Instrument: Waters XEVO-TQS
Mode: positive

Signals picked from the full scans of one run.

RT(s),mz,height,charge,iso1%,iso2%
403,81.616,2.2e7,-,-,-
403,138.740,2.1e7,-,-,-
403,81.744,2.1e7,-,-,-
403,344.543,2.1e7,-,-,-
403,138.612,2.0e7,-,-,-
403,344.479,2.0e7,-,-,-
403,81.488,2.0e7,-,-,-
403,344.992,2.0e7,-,-,-
403,81.680,1.9e7,-,-,-
403,345.120,1.8e7,-,-,-
403,100.124,1.7e7,-,-,-
403,99.804,1.5e7,-,-,-
403,99.932,1.5e7,-,-,-
405,256.117,7.3e7,-,-,-
405,214.368,7.2e7,-,-,-
405,256.182,7.0e7,-,-,-
405,255.541,6.9e7,-,-,-
405,460.687,6.5e7,-,-,-
405,215.200,6.4e7,-,-,-
405,255.477,6.2e7,-,-,-
405,166.469,5.9e7,-,-,-
405,215.264,5.6e7,-,-,-
405,97.755,5.4e7,-,-,-
405,461.584,5.2e7,-,-,-
405,84.946,5.2e7,-,-,-
405,97.947,5.2e7,-,-,-
405,84.818,5.0e7,-,-,-
405,167.365,4.9e7,-,-,-
405,85.010,4.8e7,-,-,-
405,85.075,4.8e7,-,-,-
405,84.882,4.8e7,-,-,-
405,255.413,4.8e7,-,-,-
405,84.754,4.7e7,-,-,-
405,84.562,4.6e7,-,-,-
405,84.626,4.6e7,-,-,-
405,256.310,4.1e7,-,-,-
405,97.563,4.1e7,-,-,-
405,85.139,4.0e7,-,-,-
405,84.498,3.8e7,-,-,-
405,85.203,3.7e7,-,-,-
